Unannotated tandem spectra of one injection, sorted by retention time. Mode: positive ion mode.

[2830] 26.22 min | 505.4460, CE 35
m/z (Th) | Intensity
---: | ---:
255.0401 | 673
312.2237 | 175
313.0587 | 874
389.3743 | 228
407.3222 | 302
434.4960 | 281
441.9378 | 392
447.8014 | 444
463.8838 | 156
469.3924 | 999
486.8170 | 356
488.2370 | 635
491.5983 | 229

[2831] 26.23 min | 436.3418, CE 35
m/z (Th) | Intensity
---: | ---:
295.2496 | 51
307.1933 | 56
348.1659 | 32
391.2779 | 471
392.1684 | 999
395.7870 | 56
409.2482 | 80
427.6538 | 80
428.3610 | 165

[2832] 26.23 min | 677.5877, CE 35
m/z (Th) | Intensity
---: | ---:
310.9485 | 999
369.2684 | 510
395.0870 | 726
633.4169 | 639
659.8467 | 420

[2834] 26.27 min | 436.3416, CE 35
m/z (Th) | Intensity
---: | ---:
148.9791 | 26
240.2657 | 19
250.1669 | 13
271.1488 | 18
285.2703 | 11
337.3558 | 20
355.1315 | 18
356.8499 | 19
376.3939 | 20
391.1907 | 999
394.8980 | 15
414.3635 | 14
418.2135 | 48
419.3026 | 44
424.2445 | 14

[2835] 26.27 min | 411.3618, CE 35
m/z (Th) | Intensity
---: | ---:
132.8303 | 73
144.9407 | 254
147.0172 | 88
155.0349 | 62
157.1455 | 145
159.1232 | 67
175.0620 | 197
215.1639 | 141
225.2482 | 63
239.0465 | 130
275.1720 | 63
295.3401 | 102
313.3476 | 83
323.8016 | 91
370.3113 | 193
393.4489 | 999
396.0961 | 174
397.0421 | 78

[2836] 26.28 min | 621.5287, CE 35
m/z (Th) | Intensity
---: | ---:
311.2638 | 365
313.3335 | 297
370.8413 | 364
381.7825 | 533
463.1313 | 363
529.3225 | 532
577.6362 | 535
585.8469 | 365
603.6598 | 999

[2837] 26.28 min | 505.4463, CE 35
m/z (Th) | Intensity
---: | ---:
221.1958 | 311
254.1799 | 289
255.0818 | 875
273.2988 | 220
313.1543 | 999
370.9777 | 362
389.0072 | 335
435.4570 | 539
460.3493 | 959
487.7254 | 739
488.9385 | 198

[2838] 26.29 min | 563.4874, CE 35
m/z (Th) | Intensity
---: | ---:
255.0477 | 999
311.1678 | 327
313.2452 | 982
371.0241 | 468
517.2113 | 351
521.5979 | 304
522.3397 | 256
528.0239 | 184
534.6255 | 279
535.4733 | 255
540.0327 | 850
545.4835 | 375
547.9422 | 351

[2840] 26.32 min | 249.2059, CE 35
m/z (Th) | Intensity
---: | ---:
94.9325 | 17
103.0438 | 16
109.0460 | 13
114.8372 | 361
116.9423 | 93
127.1096 | 12
133.0304 | 35
134.9268 | 31
142.8347 | 18
165.0288 | 29
172.9665 | 999
175.0256 | 107
207.9737 | 23
209.0163 | 15
217.0509 | 21
225.8879 | 18
230.9692 | 251
239.9570 | 16

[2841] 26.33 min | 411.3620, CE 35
m/z (Th) | Intensity
---: | ---:
155.2049 | 83
157.1595 | 106
163.1016 | 76
171.1213 | 60
173.1118 | 68
185.1315 | 56
190.9801 | 147
201.1759 | 49
215.2364 | 61
235.0295 | 61
253.2557 | 125
274.1021 | 53
315.3464 | 53
369.8220 | 76
383.3550 | 247
384.3445 | 49
393.4353 | 999
396.0951 | 188

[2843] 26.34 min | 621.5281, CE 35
m/z (Th) | Intensity
---: | ---:
232.8229 | 706
255.0349 | 999
310.2262 | 460
311.0540 | 543
313.2949 | 568
389.3875 | 245
548.4034 | 322
579.8619 | 351
607.2357 | 361

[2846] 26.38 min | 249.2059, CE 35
m/z (Th) | Intensity
---: | ---:
100.9551 | 45
116.9304 | 181
120.8465 | 14
157.9841 | 14
160.8900 | 24
173.0418 | 999
174.9255 | 52
176.1924 | 18
189.2074 | 12
193.0889 | 38
203.1177 | 53
207.0139 | 30
221.1202 | 14
231.0263 | 236

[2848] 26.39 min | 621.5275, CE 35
m/z (Th) | Intensity
---: | ---:
306.1912 | 388
309.0908 | 211
313.0304 | 999
371.1708 | 485
380.6921 | 270
390.1740 | 251
413.4004 | 565
517.3143 | 290
585.4770 | 295
603.5809 | 211

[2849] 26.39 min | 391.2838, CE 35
m/z (Th) | Intensity
---: | ---:
149.0069 | 999
149.9483 | 354
187.0304 | 88
191.1906 | 69
251.2367 | 63
287.7163 | 56
316.1238 | 82
333.1800 | 50
347.2641 | 88
350.7685 | 82
365.4071 | 292
373.3504 | 82
374.3755 | 101
375.4545 | 56
383.7839 | 140

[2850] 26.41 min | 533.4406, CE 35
m/z (Th) | Intensity
---: | ---:
246.8576 | 213
282.2820 | 999
310.9514 | 310
401.9987 | 408
423.2792 | 285
474.1935 | 261
479.5455 | 333
504.9721 | 383
509.8361 | 310
516.1186 | 237
524.9968 | 384

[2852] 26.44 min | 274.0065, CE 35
m/z (Th) | Intensity
---: | ---:
109.0395 | 126
163.1794 | 222
217.1415 | 76
229.8787 | 126
232.9554 | 999
246.9923 | 384
255.1338 | 576
256.0973 | 564

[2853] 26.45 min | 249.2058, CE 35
m/z (Th) | Intensity
---: | ---:
114.9176 | 436
117.0299 | 112
159.1163 | 17
160.0137 | 16
173.0807 | 999
175.0762 | 58
179.1427 | 30
188.9944 | 14
192.9679 | 47
203.1546 | 36
205.7777 | 23
207.9402 | 35
221.0209 | 39
222.9543 | 18
231.0387 | 236
233.2348 | 21
237.8270 | 26
239.9882 | 21

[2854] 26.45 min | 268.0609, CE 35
m/z (Th) | Intensity
---: | ---:
80.9402 | 55
83.0783 | 39
134.8960 | 52
153.0448 | 43
167.9444 | 67
182.1113 | 238
195.1658 | 102
195.8774 | 87
197.1018 | 55
198.1151 | 63
212.1354 | 209
226.8890 | 999
240.1469 | 48
245.1456 | 59
247.2022 | 47
249.0910 | 256
250.0737 | 980
251.8433 | 67

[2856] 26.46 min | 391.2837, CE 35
m/z (Th) | Intensity
---: | ---:
131.1515 | 97
149.0081 | 999
150.0475 | 457
168.0122 | 256
245.9145 | 146
279.9007 | 290
302.8185 | 48
315.0630 | 110
336.3680 | 66
347.1565 | 60
349.0892 | 66
350.3769 | 97
351.0416 | 128
373.9660 | 575
375.3747 | 66
376.9396 | 163

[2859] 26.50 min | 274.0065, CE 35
m/z (Th) | Intensity
---: | ---:
149.1285 | 57
184.9721 | 51
188.9711 | 91
199.0621 | 76
229.1914 | 95
230.0501 | 69
231.1553 | 181
233.0125 | 255
255.7503 | 999
257.0673 | 69
259.1120 | 132
272.0643 | 122

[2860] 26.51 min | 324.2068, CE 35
m/z (Th) | Intensity
---: | ---:
212.0092 | 27
213.1327 | 10
268.1634 | 999
269.1718 | 449
307.2424 | 21

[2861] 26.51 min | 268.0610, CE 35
m/z (Th) | Intensity
---: | ---:
112.0234 | 50
125.1390 | 72
147.9545 | 50
184.8765 | 72
186.2236 | 51
196.0188 | 87
212.0767 | 345
214.2369 | 37
225.0487 | 79
227.0191 | 999
229.0058 | 32
239.2407 | 28
247.0244 | 43
250.2537 | 135
251.1005 | 47
252.9610 | 36
255.9813 | 55

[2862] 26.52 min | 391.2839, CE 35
m/z (Th) | Intensity
---: | ---:
148.9841 | 999
150.0693 | 222
167.0516 | 96
196.1953 | 43
261.0601 | 63
279.1981 | 154
280.0863 | 424
301.9631 | 67
302.8191 | 49
334.9051 | 53
347.2528 | 165
350.8849 | 82
356.0089 | 48
362.2172 | 92
371.4171 | 58
374.2664 | 97
375.0612 | 140
383.2234 | 53

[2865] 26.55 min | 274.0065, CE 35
m/z (Th) | Intensity
---: | ---:
154.1137 | 100
200.1826 | 110
204.1595 | 100
232.7862 | 999
245.2646 | 100
246.1963 | 137
256.1622 | 491
256.8808 | 109

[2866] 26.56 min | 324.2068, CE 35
m/z (Th) | Intensity
---: | ---:
212.0365 | 34
213.1042 | 17
268.1393 | 999
269.1659 | 484
283.9432 | 16

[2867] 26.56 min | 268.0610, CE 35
m/z (Th) | Intensity
---: | ---:
111.0699 | 102
117.9471 | 134
124.0021 | 118
140.0504 | 118
165.1204 | 242
166.1925 | 102
182.1304 | 109
198.1651 | 102
208.2028 | 101
212.1032 | 967
224.2690 | 134
226.9473 | 999
234.1739 | 94
245.0513 | 126
245.7563 | 102
250.1645 | 768
251.1273 | 181
252.8944 | 237

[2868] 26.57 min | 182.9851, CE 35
m/z (Th) | Intensity
---: | ---:
138.9095 | 10
141.8501 | 999
164.9959 | 24

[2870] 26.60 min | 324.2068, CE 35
m/z (Th) | Intensity
---: | ---:
212.0919 | 30
268.1281 | 999
279.0471 | 14
283.0370 | 27

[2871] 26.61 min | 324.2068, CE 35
m/z (Th) | Intensity
---: | ---:
212.1125 | 36
213.1270 | 16
268.1442 | 999
269.1357 | 513
284.1385 | 16
307.2204 | 13

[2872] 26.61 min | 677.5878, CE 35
m/z (Th) | Intensity
---: | ---:
311.2010 | 518
543.3224 | 679
550.3333 | 571
648.3124 | 999

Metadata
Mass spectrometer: LTQ-FT (Thermo Fisher Scientific)
This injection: blank injection
Title: LC-MS analysis of parsley
Repository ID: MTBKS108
